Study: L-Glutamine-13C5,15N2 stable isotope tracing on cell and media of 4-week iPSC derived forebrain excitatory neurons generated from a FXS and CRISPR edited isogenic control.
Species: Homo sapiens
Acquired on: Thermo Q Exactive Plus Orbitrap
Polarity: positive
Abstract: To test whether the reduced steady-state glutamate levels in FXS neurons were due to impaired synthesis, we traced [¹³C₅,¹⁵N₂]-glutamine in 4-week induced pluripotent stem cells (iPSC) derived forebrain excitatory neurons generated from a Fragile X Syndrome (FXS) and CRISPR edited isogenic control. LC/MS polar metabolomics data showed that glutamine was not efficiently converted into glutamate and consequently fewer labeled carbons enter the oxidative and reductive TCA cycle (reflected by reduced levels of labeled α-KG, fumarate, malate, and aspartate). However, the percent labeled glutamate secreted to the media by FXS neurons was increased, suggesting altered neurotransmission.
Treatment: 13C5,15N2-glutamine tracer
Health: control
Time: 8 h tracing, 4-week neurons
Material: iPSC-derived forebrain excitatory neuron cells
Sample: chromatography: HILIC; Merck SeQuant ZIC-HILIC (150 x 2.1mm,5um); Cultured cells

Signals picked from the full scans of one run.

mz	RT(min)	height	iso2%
122.072	5.95	5.6e5	-
472.176	5.95	3.1e5	-
521.170	5.95	3.0e5	-
482.197	5.95	2.6e5	-
200.128	5.95	2.2e5	-
158.118	5.95	1.9e5	-
151.098	5.95	1.8e5	-
235.075	5.95	1.4e5	-
405.106	5.95	1.3e5	-
208.118	5.95	1.2e5	-
280.169	5.95	1.1e5	-
93.045	5.95	8.1e4	-
213.160	5.95	6.9e4	-
135.067	5.95	6.8e4	-
152.107	5.95	5.6e4	-
145.097	5.97	5.4e5	-
169.097	5.97	3.6e5	-
103.087	5.97	1.3e5	-
383.117	5.97	1.1e5	-
170.118	5.97	1.1e5	-
112.112	5.97	9.3e4	-
108.056	5.97	8.9e4	-
280.173	5.97	8.3e4	-
130.123	5.97	8.0e4	-
198.128	5.97	6.9e4	-
384.113	6.00	3.3e5	-
99.092	6.00	2.4e5	-
167.082	6.00	2.3e5	-
182.079	6.00	2.0e5	-
134.118	6.00	2.0e5	-
129.066	6.00	1.4e5	-
226.107	6.00	1.4e5	-
202.108	6.00	9.5e4	-
185.092	6.00	9.4e4	-
124.040	6.00	8.9e4	-
456.208	6.00	7.8e4	-
139.098	6.00	7.7e4	-
284.073	6.00	7.5e4	-
206.129	6.00	5.3e4	-
125.071	6.02	7.4e5	-
